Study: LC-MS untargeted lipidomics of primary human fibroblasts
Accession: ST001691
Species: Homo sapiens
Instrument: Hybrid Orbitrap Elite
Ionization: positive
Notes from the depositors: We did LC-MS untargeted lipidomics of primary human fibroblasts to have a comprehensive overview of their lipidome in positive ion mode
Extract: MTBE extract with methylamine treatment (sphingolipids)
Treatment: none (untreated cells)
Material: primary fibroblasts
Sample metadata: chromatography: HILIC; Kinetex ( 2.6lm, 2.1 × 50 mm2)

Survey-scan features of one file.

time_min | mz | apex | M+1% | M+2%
1.12 | 230.175 | 1.5e5 | 16 | -
1.12 | 226.180 | 1.4e5 | 9 | -
1.12 | 273.167 | 1.3e5 | 12 | -
1.12 | 328.248 | 1.1e5 | 17 | -
1.12 | 361.342 | 1.0e5 | 22 | -
1.12 | 324.275 | 8.4e4 | 16 | -
1.12 | 229.155 | 8.4e4 | 10 | -
1.12 | 389.374 | 4.6e4 | 27 | -
1.12 | 311.269 | 4.5e4 | 27 | -
1.12 | 374.338 | 4.4e4 | 20 | -
1.12 | 338.267 | 3.6e4 | - | -
1.12 | 323.269 | 3.3e4 | - | -
1.12 | 238.201 | 2.8e4 | - | -
1.12 | 253.253 | 2.6e4 | - | -
1.13 | 330.264 | 2.3e5 | 19 | -
1.13 | 202.180 | 6.6e4 | 11 | -
1.13 | 355.295 | 6.5e4 | 20 | -
1.13 | 326.233 | 5.8e4 | 18 | -
1.13 | 403.389 | 4.5e4 | - | -
1.13 | 322.285 | 4.4e4 | - | -
1.14 | 212.165 | 1.9e5 | 8 | -
1.14 | 444.332 | 3.2e4 | 36 | -
1.16 | 240.180 | 1.5e5 | - | -
1.16 | 509.431 | 3.9e4 | 21 | -
1.16 | 611.535 | 3.6e4 | 34 | -
1.16 | 215.139 | 3.4e4 | - | -
1.17 | 276.232 | 1.6e5 | 14 | -
1.17 | 213.052 | 9.0e4 | - | -
1.17 | 305.160 | 4.6e4 | 18 | -
1.17 | 223.154 | 4.0e4 | - | -
1.18 | 365.291 | 2.8e5 | 22 | -
1.18 | 216.159 | 1.7e5 | 10 | -
1.18 | 495.415 | 7.2e4 | 31 | -
1.18 | 349.081 | 4.1e4 | - | -
1.18 | 360.311 | 3.9e4 | 24 | -
1.20 | 481.400 | 4.9e4 | 37 | -
1.23 | 240.181 | 2.5e6 | 10 | 1
1.23 | 268.212 | 3.6e5 | 9 | -
1.23 | 223.154 | 3.4e5 | 8 | -
1.23 | 282.227 | 9.8e4 | 12 | -
1.23 | 310.259 | 9.2e4 | 13 | -
1.23 | 467.384 | 8.9e4 | 36 | -
1.24 | 202.144 | 7.2e4 | - | -
1.24 | 335.065 | 3.4e4 | - | -
1.24 | 271.202 | 2.9e4 | - | -
1.25 | 296.258 | 4.2e5 | - | -
1.25 | 237.170 | 1.9e5 | 11 | -
1.25 | 332.279 | 1.8e5 | 16 | -
1.25 | 361.306 | 5.0e4 | 17 | -
1.25 | 375.322 | 3.5e4 | 23 | -
1.27 | 309.227 | 8.5e4 | 14 | -
1.27 | 453.368 | 4.1e4 | 18 | -
1.27 | 377.291 | 3.8e4 | - | -
1.27 | 437.373 | 3.1e4 | - | -
1.27 | 352.332 | 2.9e4 | - | -
1.29 | 452.394 | 4.3e4 | 24 | -
1.31 | 438.379 | 1.9e5 | 22 | 3
1.31 | 812.698 | 6.0e4 | 65 | 18
1.31 | 257.186 | 4.1e4 | - | -
1.31 | 409.342 | 3.2e4 | - | -
1.31 | 512.405 | 3.2e4 | 30 | -
1.31 | 283.238 | 3.0e4 | - | -
1.34 | 269.222 | 1.4e5 | 15 | -
1.34 | 424.363 | 1.0e5 | 19 | -
1.34 | 810.682 | 4.4e4 | 55 | -
1.34 | 540.437 | 3.1e4 | 36 | -
1.35 | 395.327 | 3.0e4 | - | -
1.35 | 271.238 | 2.6e4 | - | -
1.35 | 784.667 | 2.5e4 | 50 | -
1.36 | 396.332 | 1.6e5 | 21 | -
1.36 | 369.311 | 3.1e4 | 28 | -
1.38 | 243.170 | 5.3e4 | - | -
1.38 | 379.305 | 2.6e4 | - | -
1.39 | 381.311 | 5.3e4 | 18 | -
1.39 | 366.275 | 4.7e4 | 23 | -
1.39 | 240.196 | 3.3e4 | - | -
1.40 | 255.207 | 3.1e5 | 15 | -
1.40 | 257.223 | 1.2e5 | 11 | -
1.42 | 324.301 | 3.3e5 | 15 | 2
1.42 | 223.154 | 1.0e5 | 8 | -
1.42 | 367.296 | 6.6e4 | 26 | -
1.45 | 700.572 | 4.2e4 | 46 | -
1.46 | 243.207 | 3.8e5 | 9 | -
1.46 | 325.285 | 4.5e4 | - | -
1.46 | 341.280 | 4.3e4 | 23 | -
1.47 | 226.180 | 1.1e5 | 13 | -
1.47 | 353.280 | 6.9e4 | 26 | -
1.47 | 301.260 | 4.1e4 | 16 | -
1.49 | 350.280 | 4.8e4 | 15 | -
1.49 | 229.155 | 4.4e4 | - | -
1.49 | 273.217 | 4.1e4 | 17 | -
1.50 | 241.191 | 2.4e5 | 12 | -
1.50 | 488.358 | 9.3e4 | 28 | -
1.50 | 494.811 | 7.9e4 | - | -
1.50 | 263.082 | 4.6e4 | - | -
1.51 | 229.191 | 1.6e5 | - | -
1.51 | 339.264 | 7.3e4 | 15 | -
1.51 | 327.264 | 2.8e4 | - | -
1.54 | 229.191 | 5.0e5 | 13 | -
1.55 | 212.165 | 2.0e5 | 14 | -
1.55 | 302.280 | 2.7e4 | - | -
1.57 | 229.191 | 5.6e5 | 12 | -
1.57 | 287.244 | 1.1e5 | 9 | -
1.57 | 259.202 | 6.7e4 | 13 | -
1.57 | 370.306 | 2.9e4 | 30 | -
1.58 | 227.175 | 1.5e5 | - | -
1.58 | 325.249 | 7.0e4 | 16 | -
1.61 | 209.138 | 4.4e4 | - | -
1.62 | 239.175 | 2.5e4 | - | -
1.64 | 215.175 | 1.5e5 | - | -
1.64 | 284.207 | 1.0e5 | - | -
1.64 | 311.233 | 3.2e4 | - | -
1.65 | 496.420 | 3.4e4 | 37 | -
1.66 | 238.120 | 4.3e5 | 11 | -
1.66 | 482.405 | 2.1e5 | 24 | -
1.68 | 215.175 | 4.7e5 | 11 | -
1.68 | 273.229 | 6.5e4 | 12 | -
1.68 | 245.186 | 5.9e4 | - | -
1.68 | 207.078 | 3.5e4 | - | -
1.68 | 296.173 | 2.7e4 | - | -
1.69 | 468.389 | 1.5e5 | 24 | -
1.71 | 284.233 | 4.4e4 | - | -
1.72 | 440.358 | 2.9e5 | 18 | -
1.73 | 721.507 | 2.7e4 | - | -
1.75 | 213.160 | 2.3e5 | 10 | -
1.75 | 201.160 | 1.1e5 | - | -
1.79 | 231.170 | 1.2e5 | 9 | -
1.79 | 228.171 | 2.7e4 | - | -
1.80 | 259.213 | 1.1e5 | 12 | -
1.80 | 274.249 | 5.3e4 | - | -
1.80 | 288.264 | 3.5e4 | - | -
1.80 | 246.218 | 2.7e4 | - | -
1.82 | 270.218 | 4.1e4 | - | -
1.83 | 201.160 | 7.2e5 | 12 | -
1.83 | 532.384 | 1.6e5 | 26 | -
1.86 | 259.202 | 3.4e4 | - | -
1.91 | 540.446 | 3.3e4 | 36 | -
1.91 | 436.342 | 2.6e4 | 28 | -
1.93 | 526.431 | 2.3e5 | 24 | 5
1.93 | 267.207 | 9.7e4 | - | -
1.93 | 285.217 | 4.9e4 | 12 | -
1.94 | 708.512 | 3.3e4 | 55 | -
1.97 | 512.415 | 1.1e5 | 25 | -
1.97 | 217.155 | 3.6e4 | - | -
1.97 | 680.480 | 3.6e4 | - | -
1.99 | 256.202 | 8.3e4 | 18 | -
1.99 | 245.197 | 3.0e4 | - | -
1.99 | 498.400 | 2.7e4 | - | -
1.99 | 281.222 | 2.6e4 | - | -
2.02 | 245.186 | 2.7e4 | - | -
2.03 | 484.384 | 2.8e5 | 26 | 3
2.05 | 253.191 | 2.9e4 | - | -
2.08 | 273.217 | 3.0e4 | - | -
2.10 | 576.410 | 1.4e5 | 31 | 4
2.10 | 451.425 | 3.2e4 | 29 | -
2.12 | 240.181 | 1.4e5 | 10 | -
2.12 | 268.212 | 1.0e5 | 10 | -
2.12 | 282.227 | 3.7e4 | - | -
2.13 | 217.105 | 2.9e4 | - | -
2.14 | 584.473 | 3.4e4 | 35 | -
2.17 | 410.472 | 7.8e4 | 31 | -
2.17 | 312.362 | 4.5e4 | 27 | -
2.17 | 323.269 | 2.7e4 | - | -
2.19 | 570.457 | 2.2e5 | 26 | 5
2.20 | 610.577 | 2.8e4 | 48 | -
2.23 | 556.441 | 9.2e4 | 28 | -
2.24 | 241.191 | 3.7e4 | 13 | -
2.25 | 337.146 | 3.4e4 | - | -
2.25 | 242.186 | 3.2e4 | - | -
2.27 | 259.202 | 6.1e4 | 15 | -
2.28 | 528.410 | 2.6e5 | 20 | -
2.34 | 672.343 | 3.9e5 | 27 | 5
2.34 | 655.316 | 3.3e5 | 30 | 6
2.34 | 728.405 | 7.4e4 | 40 | -
2.34 | 700.374 | 3.9e4 | 40 | -
2.34 | 677.298 | 3.4e4 | 37 | -
2.34 | 742.421 | 3.1e4 | 40 | -
2.38 | 357.311 | 9.0e4 | 24 | -
2.38 | 406.202 | 3.9e4 | - | -
2.39 | 620.437 | 1.4e5 | 27 | 7
2.46 | 614.484 | 1.5e5 | 30 | 5
2.46 | 464.373 | 4.7e4 | - | -
2.49 | 329.005 | 1.1e5 | - | -
2.49 | 327.008 | 1.1e5 | - | -
2.49 | 371.315 | 8.1e4 | - | -
2.49 | 419.315 | 5.5e4 | - | -
2.49 | 399.347 | 2.8e4 | - | -
2.50 | 391.284 | 2.8e5 | 21 | -
2.50 | 245.186 | 7.5e4 | 13 | -
2.50 | 227.176 | 3.5e4 | - | -
2.50 | 331.002 | 3.2e4 | - | -
2.51 | 600.468 | 6.5e4 | 37 | -
2.58 | 268.104 | 2.7e4 | - | -
2.60 | 572.436 | 2.3e5 | 23 | 4
2.60 | 369.311 | 4.7e4 | 28 | -
2.60 | 301.223 | 3.3e4 | 25 | -
2.62 | 242.284 | 6.2e4 | - | -
2.62 | 275.197 | 2.8e4 | - | -
2.65 | 337.146 | 2.6e4 | - | -
2.67 | 326.378 | 1.5e5 | - | -
